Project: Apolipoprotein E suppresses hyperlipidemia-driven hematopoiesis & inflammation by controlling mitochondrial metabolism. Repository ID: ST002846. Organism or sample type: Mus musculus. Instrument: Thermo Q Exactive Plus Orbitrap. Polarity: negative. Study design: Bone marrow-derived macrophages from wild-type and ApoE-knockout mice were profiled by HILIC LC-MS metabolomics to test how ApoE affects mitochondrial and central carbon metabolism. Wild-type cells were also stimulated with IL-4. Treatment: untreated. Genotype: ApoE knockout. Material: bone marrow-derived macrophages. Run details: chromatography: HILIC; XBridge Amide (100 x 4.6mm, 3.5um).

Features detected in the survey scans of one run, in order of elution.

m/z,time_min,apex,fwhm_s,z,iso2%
245.067,12.66,1.4e5,9,-,-
351.960,12.66,1.3e5,8,-,-
231.015,12.66,1.2e5,9,-,-
103.004,12.66,1.1e5,20,-,-
345.952,12.66,1.1e5,7,-,-
111.009,12.66,1.0e5,7,-,-
263.041,12.66,8.7e4,12,-,-
367.934,12.66,7.7e4,7,-,-
289.985,12.66,7.6e4,7,-,-
373.942,12.66,7.3e4,7,-,-
139.040,12.66,4.6e4,17,-,-
192.018,12.69,7.6e5,8,-,-
145.051,12.69,6.9e5,8,1,-
233.067,12.69,5.4e5,10,-,-
129.020,12.69,4.7e5,8,-,-
120.981,12.69,3.1e5,8,-,-
445.054,12.69,2.6e5,8,-,-
443.047,12.69,2.2e5,8,-,-
177.041,12.69,2.1e5,20,-,-
113.024,12.69,2.0e5,8,-,-
175.266,12.69,1.7e5,7,-,-
211.026,12.69,1.4e5,8,-,-
175.505,12.69,1.4e5,7,-,-
174.548,12.69,1.4e5,7,-,-
174.783,12.69,1.3e5,7,-,-
87.045,12.69,8.8e4,14,-,-
437.142,12.69,7.2e4,8,-,-
306.077,12.69,4.8e4,81,-,-
140.036,12.69,4.6e4,12,-,-
197.007,12.69,4.3e4,7,-,-
136.041,12.69,4.2e4,31,-,-
183.103,12.69,4.1e4,22,-,-
104.035,12.69,4.0e4,87,-,-
171.030,12.72,7.4e5,8,-,-
247.985,12.72,3.9e5,8,-,-
314.014,12.72,3.9e5,10,-,-
421.065,12.72,3.2e5,8,-,-
127.040,12.72,2.8e5,8,-,-
329.988,12.72,2.1e5,8,-,-
174.942,12.72,1.7e5,10,-,-
60.019,12.72,1.2e5,10,-,-
395.131,12.72,8.1e4,8,-,-
267.987,12.72,7.1e4,7,-,-
396.017,12.72,6.4e4,10,-,-
327.999,12.72,5.6e4,8,-,-
60.020,12.72,5.0e4,17,-,-
446.191,12.72,4.5e4,29,-,-
343.973,12.72,4.4e4,8,-,-
140.995,12.72,4.2e4,14,-,-
148.062,12.74,3.8e4,22,-,-
146.025,12.74,3.6e4,8,-,-
234.098,12.74,3.2e4,15,-,-
209.009,12.77,2.9e5,14,1,-
565.050,12.80,5.5e5,12,1,-
141.012,12.80,3.6e5,28,-,-
140.672,12.80,9.6e4,33,-,-
587.031,12.83,1.2e5,12,-,-
141.079,12.83,1.0e5,12,-,-
132.953,12.86,3.4e5,19,-,-
236.031,12.86,1.6e5,14,-,-
178.973,12.86,1.4e5,64,-,-
158.912,12.86,1.2e5,29,-,-
289.068,12.86,1.1e5,9,-,-
215.033,12.86,8.5e4,56,-,-
176.949,12.86,8.5e4,19,-,-
192.968,12.86,8.1e4,24,-,-
124.999,12.86,7.9e4,50,-,-
313.052,12.86,5.2e4,14,-,-
387.027,12.86,4.3e4,26,-,-
194.947,12.86,4.0e4,85,-,-
403.001,12.86,3.8e4,23,-,-
253.978,12.86,3.7e4,24,-,-
130.041,12.86,3.3e4,52,-,-
134.950,12.89,1.3e5,28,-,-
190.970,12.89,1.0e5,21,-,-
295.026,12.89,8.6e4,17,-,-
329.031,12.89,8.4e4,10,-,-
171.028,12.89,6.5e4,68,-,-
232.005,12.89,3.3e4,14,-,-
278.011,12.89,3.3e4,12,-,-
322.045,12.92,1.6e5,14,-,-
254.961,12.92,7.9e4,28,-,-
242.035,12.92,3.4e4,16,-,-
155.054,12.92,3.4e4,66,-,-
125.900,12.94,1.1e5,48,-,-
141.037,12.94,1.0e5,9,-,-
140.999,12.94,5.2e4,23,-,-
214.923,12.94,3.8e4,14,-,-
251.020,12.94,3.6e4,9,-,-
293.029,12.98,1.9e5,23,-,-
212.927,12.98,1.6e5,19,-,-
236.024,12.98,3.4e4,7,-,-
239.017,13.00,2.0e5,21,-,-
119.947,13.00,9.2e4,92,-,-
121.944,13.00,3.9e4,54,-,-
143.992,13.00,3.3e4,90,-,-
233.030,13.03,3.8e4,10,-,-
260.998,13.06,3.3e4,14,-,-
131.035,13.09,1.0e6,10,1,-
175.025,13.12,6.9e5,10,1,-
161.009,13.12,4.2e5,28,-,-
304.018,13.12,1.7e5,22,-,-
140.006,13.12,1.3e5,21,-,-
629.138,13.12,7.8e4,10,-,-
154.995,13.12,7.2e4,43,-,-
362.051,13.12,4.9e4,17,-,-
157.014,13.12,4.8e4,12,-,-
259.971,13.12,3.9e4,14,-,-
426.023,13.15,4.4e5,21,-,-
217.989,13.15,3.8e5,19,-,-
281.031,13.15,3.3e5,12,-,-
237.989,13.15,3.1e5,21,-,-
191.020,13.15,1.9e5,10,-,-
303.013,13.15,1.7e5,16,-,-
142.016,13.15,1.4e5,17,-,-
588.077,13.15,9.4e4,10,-,-
140.671,13.15,8.9e4,26,-,-
122.025,13.15,7.3e4,62,-,-
385.016,13.15,5.8e4,16,-,-
395.088,13.15,5.0e4,9,-,-
318.987,13.15,4.8e4,16,-,-
199.968,13.15,4.6e4,17,-,-
298.001,13.15,4.4e4,17,-,-
187.025,13.15,4.2e4,12,-,-
341.974,13.15,3.7e4,24,-,-
217.035,13.15,3.2e4,9,-,-
242.025,13.18,6.7e4,14,-,-
139.967,13.18,5.5e4,19,-,-
140.184,13.18,5.4e4,17,-,-
175.989,13.18,5.0e4,21,-,-
139.839,13.18,3.6e4,17,-,-
148.034,13.18,3.4e4,61,-,-
139.670,13.18,3.3e4,7,-,-
197.971,13.21,1.6e5,22,-,-
190.036,13.21,1.2e5,10,-,-
140.007,13.21,1.1e5,10,-,-
140.957,13.21,8.9e4,19,-,-
249.062,13.21,6.0e4,16,-,-
212.033,13.21,4.2e4,9,-,-
166.975,13.21,3.7e4,9,-,-
114.921,13.21,3.3e4,26,-,-
400.991,13.21,3.3e4,10,-,-
141.012,13.23,2.9e5,21,-,-
146.046,13.23,1.9e5,16,-,-
259.022,13.23,6.6e4,29,-,-
448.005,13.23,6.0e4,21,-,-
427.026,13.23,4.8e4,22,-,-
140.057,13.23,4.4e4,24,-,-
326.000,13.23,4.2e4,22,-,-
329.065,13.23,3.5e4,10,-,-
139.968,13.23,3.3e4,19,-,-
205.035,13.26,9.1e5,12,1,-
161.046,13.26,7.3e5,14,1,-
143.035,13.26,1.7e5,17,-,-
103.004,13.26,1.3e5,28,-,-
319.992,13.26,7.0e4,24,-,-
275.088,13.26,5.0e4,12,-,-
158.912,13.29,7.7e4,7,-,-
295.967,13.29,5.6e4,22,-,-
99.045,13.29,4.4e4,19,-,-
140.072,13.29,3.7e4,28,-,-
119.170,13.29,3.5e4,56,-,-
140.845,13.35,4.0e4,9,-,-
196.013,13.41,4.5e4,9,-,-
261.073,13.47,2.1e5,10,-,-
319.044,13.47,4.2e4,12,-,-
184.986,13.47,3.8e4,57,-,-
141.063,13.49,1.4e5,42,-,-
125.900,13.49,8.6e4,25,-,-
210.992,13.49,8.1e4,10,-,-
235.046,13.49,6.0e4,19,-,-
217.119,13.49,3.6e4,12,-,-
154.037,13.55,4.1e4,111,-,-
302.065,13.58,2.9e5,17,1,-
213.002,13.58,7.7e4,23,-,-
229.047,13.58,5.5e4,9,-,-
274.141,13.61,4.4e5,14,1,-
247.057,13.61,3.0e5,11,-,-
111.009,13.61,8.1e4,26,-,-
141.079,13.61,7.8e4,28,-,-
296.123,13.61,6.4e4,11,-,-
269.039,13.61,5.7e4,11,-,-
273.010,13.61,5.7e4,16,-,-
141.365,13.61,5.0e4,14,-,-
184.002,13.61,4.3e4,19,-,-
273.023,13.61,3.9e4,16,-,-
295.005,13.61,3.5e4,12,-,-
141.012,13.64,2.6e5,42,-,-
306.961,13.67,3.9e4,19,-,-
141.000,13.67,3.4e4,31,-,-
140.845,13.70,4.0e4,18,-,-
158.911,13.73,1.1e5,56,-,-
76.970,13.73,3.5e4,82,-,-
259.022,13.76,7.8e4,12,-,-
530.173,13.76,4.2e4,7,-,-
402.996,13.79,7.4e4,21,-,-
866.863,13.79,4.7e4,7,-,-
141.063,13.82,9.4e4,35,-,-
154.995,13.82,8.3e4,66,-,-
119.031,13.82,7.0e4,68,-,-
610.117,13.82,3.7e4,7,-,-
196.976,13.84,3.6e5,11,-,-
304.553,13.84,6.8e4,11,-,-
340.057,13.87,3.6e4,16,-,-
168.043,13.90,9.0e5,17,1,-
218.035,13.90,1.1e5,16,-,-
324.083,13.90,1.1e5,16,-,-
140.972,13.90,9.8e4,28,-,-
220.033,13.90,3.7e4,16,-,-
125.900,13.93,8.5e4,16,-,-
604.071,13.93,4.1e4,9,-,-
146.966,13.99,4.5e4,83,-,-
140.973,14.05,8.7e4,21,-,-
140.997,14.05,3.4e4,24,-,-
141.030,14.10,3.7e4,90,-,-
174.989,14.13,4.3e4,10,-,-
210.939,14.13,3.5e4,21,-,-
140.971,14.16,9.6e4,30,-,-
247.046,14.16,5.6e4,24,-,-
314.929,14.16,4.0e4,110,-,-
597.173,14.16,3.8e4,9,-,-
156.986,14.16,3.7e4,44,-,-
172.098,14.16,3.2e4,95,-,-
261.062,14.19,2.4e5,10,-,-
141.011,14.19,2.3e5,24,-,-
141.078,14.19,6.4e4,45,-,-
370.869,14.19,4.7e4,95,-,-
203.020,14.19,4.0e4,7,-,-
141.037,14.19,3.9e4,31,-,-
125.900,14.25,1.0e5,28,-,-
60.020,14.25,5.2e4,10,-,-
469.045,14.25,4.9e4,12,-,-
447.063,14.28,2.1e5,12,1,-
289.010,14.28,1.0e5,9,-,-
463.037,14.28,8.3e4,14,-,-
579.029,14.28,5.6e4,9,-,-
485.019,14.28,5.2e4,14,-,-
481.001,14.28,3.9e4,10,-,-
395.550,14.34,6.4e4,14,-,-
110.899,14.34,3.4e4,37,-,-
92.928,14.37,2.2e5,14,-,-
94.925,14.37,1.3e5,16,-,-
108.902,14.37,3.8e4,71,-,-
140.998,14.37,3.8e4,30,-,-
91.030,14.40,2.7e5,266,-,-
141.012,14.40,2.2e5,26,-,-
135.020,14.40,1.4e5,31,-,-
140.844,14.40,3.6e4,11,-,-
116.929,14.42,5.9e5,30,-,-
295.010,14.42,6.2e4,11,-,-
65.999,14.42,4.7e4,12,-,-
207.030,14.42,4.0e4,7,-,-
96.009,14.42,4.0e4,203,-,-
311.902,14.42,3.5e4,19,-,-
141.036,14.48,3.8e4,26,-,-
158.911,14.54,8.5e4,19,-,-
565.928,14.54,4.8e4,17,-,-
293.486,14.57,2.8e5,19,2,-
252.491,14.57,2.6e5,17,-,-
233.030,14.57,6.2e4,12,-,-
549.952,14.57,4.0e4,14,-,-
406.937,14.57,3.7e4,45,-,-
426.023,14.60,3.9e5,21,1,-
527.971,14.60,3.0e5,14,1,-
263.475,14.60,2.5e5,17,2,-
543.944,14.60,1.4e5,19,-,-
587.980,14.60,1.3e5,17,1,-
301.475,14.60,9.7e4,15,-,-
122.025,14.60,7.4e4,68,-,-
210.939,14.60,5.2e4,16,-,-
294.485,14.60,4.1e4,21,-,-
140.998,14.60,3.7e4,62,-,-
329.959,14.60,3.4e4,76,-,-
187.120,14.60,3.3e4,17,-,-
311.470,14.63,8.0e4,12,-,-
235.974,14.63,5.4e4,39,-,-
304.188,14.63,4.2e4,17,-,-
156.078,14.63,4.0e4,19,-,-
131.083,14.66,7.8e5,10,-,-
742.072,14.66,9.7e4,12,-,-
154.996,14.66,8.0e4,45,-,-
350.458,14.66,5.9e4,15,-,-
258.182,14.66,4.5e4,21,-,-
252.992,14.66,3.5e4,14,-,-
625.940,14.66,3.3e4,10,-,-
125.900,14.68,8.0e4,36,-,-
209.081,14.74,1.0e5,22,-,-
318.512,14.74,6.8e4,7,-,-
60.020,14.74,5.8e4,20,-,-
255.108,14.77,2.4e5,19,1,-
328.959,14.77,2.2e5,90,-,-
271.081,14.77,9.0e4,22,-,-
174.102,14.77,8.1e4,26,-,-
231.063,14.77,4.9e4,17,-,-
132.086,14.77,4.0e4,29,-,-
254.968,14.80,3.3e4,95,-,-
140.973,14.83,7.3e4,17,-,-
267.015,14.88,5.5e5,12,1,-
554.125,14.88,4.6e4,8,-,-
163.025,14.94,1.8e5,13,-,-
111.009,14.94,9.2e4,8,-,-
333.029,14.94,8.0e4,12,-,-
156.986,14.94,3.3e4,24,-,-
329.065,14.94,3.2e4,273,-,-
130.957,14.97,8.9e5,259,-,-
134.895,14.97,6.6e5,141,-,-
633.130,14.97,4.3e5,10,1,-
306.066,14.97,4.1e5,10,2,-
649.103,14.97,2.7e5,10,1,13
241.086,14.97,2.5e5,24,-,-
67.908,14.97,1.4e5,7,-,-
175.025,14.97,1.3e5,10,-,-
316.061,14.97,1.3e5,12,-,-
205.036,14.97,1.2e5,8,-,-
671.085,14.97,1.1e5,10,-,-
67.907,14.97,8.6e4,7,-,-
655.112,14.97,8.3e4,12,-,-
190.018,14.97,7.9e4,17,-,-
324.042,14.97,7.7e4,8,-,-
122.025,14.97,7.5e4,36,-,-
145.014,14.97,7.4e4,13,-,-
173.046,14.97,7.3e4,46,-,-
189.041,14.97,7.3e4,10,-,-
145.104,14.97,7.2e4,22,-,-
161.009,14.97,6.5e4,10,-,-
149.009,14.97,6.3e4,12,-,-
146.096,14.97,5.7e4,22,-,-
118.999,14.97,5.4e4,27,-,-
442.143,14.97,4.9e4,69,-,-
283.133,14.97,4.4e4,22,-,-
334.026,14.97,4.4e4,10,-,-
335.038,14.97,4.3e4,8,-,-
174.041,14.97,3.9e4,10,-,-
309.102,14.97,3.7e4,76,-,-
667.067,14.97,3.6e4,8,-,-
267.054,14.97,3.4e4,39,-,-
130.041,14.97,3.4e4,20,-,-
208.945,14.97,3.3e4,29,-,-
243.075,15.00,1.5e5,27,-,-
154.995,15.00,8.7e4,46,-,-
319.064,15.00,6.9e4,27,-,-
276.932,15.00,3.5e4,62,-,-
398.124,15.00,3.4e4,58,-,-
327.051,15.00,3.3e4,14,-,-
125.900,15.02,8.4e4,24,-,-
210.939,15.02,4.5e4,39,-,-
278.010,15.02,3.7e4,158,-,-
227.129,15.02,3.5e4,128,-,-
203.057,15.05,6.7e4,44,-,-
388.542,15.05,6.6e4,12,-,-
227.101,15.08,2.9e5,32,-,-
158.925,15.08,8.1e4,15,-,-
158.911,15.14,8.6e4,34,-,-
141.012,15.17,1.5e5,48,-,-
159.114,15.17,8.6e4,24,-,-
141.063,15.17,5.5e4,14,-,-
140.973,15.17,5.4e4,22,-,-
119.031,15.19,7.0e4,76,-,-
141.078,15.19,4.4e4,85,-,-
535.084,15.22,1.8e5,10,2,-
156.984,15.22,4.6e4,173,-,-
546.075,15.22,3.6e4,9,-,-
125.900,15.25,8.1e4,19,-,-
386.096,15.28,3.6e5,12,2,-
482.962,15.28,2.6e5,14,-,-
402.995,15.28,1.5e5,15,-,-
240.977,15.28,1.1e5,14,-,-
397.087,15.28,4.0e4,7,-,-
251.962,15.28,3.7e4,14,-,-
252.999,15.31,1.0e5,9,-,-
281.972,15.31,5.0e4,12,-,-
504.943,15.31,4.9e4,14,-,-
333.083,15.34,3.7e4,12,-,-
307.151,15.45,2.0e5,23,1,-
154.996,15.51,7.8e4,24,-,-
125.900,15.51,6.9e4,17,-,-
156.985,15.51,3.9e4,16,-,-
60.020,15.54,5.7e4,26,-,-
141.012,15.60,1.5e5,79,-,-
154.995,15.60,8.7e4,23,-,-
158.911,15.60,8.1e4,42,-,-
242.034,15.63,3.3e4,132,-,-
119.031,15.66,7.1e4,19,-,-
210.939,15.72,4.1e4,44,-,-
122.025,15.75,7.2e4,11,-,-
481.978,15.75,6.9e4,12,-,-
125.900,15.77,8.7e4,37,-,-
402.011,15.77,3.2e4,20,-,-
116.929,15.92,6.2e5,118,-,-
89.027,15.92,3.8e4,30,-,-
119.170,15.92,3.4e4,12,-,-
60.020,15.95,5.9e4,19,-,-
154.995,15.98,9.3e4,39,-,-
158.911,16.01,9.0e4,35,-,-
521.983,16.07,6.3e4,18,-,-
130.041,16.10,3.7e4,46,-,-
442.018,16.10,3.6e4,32,-,-
598.184,16.13,6.8e4,11,2,-
338.989,16.13,5.1e4,57,-,-
158.912,16.16,9.7e4,32,-,-
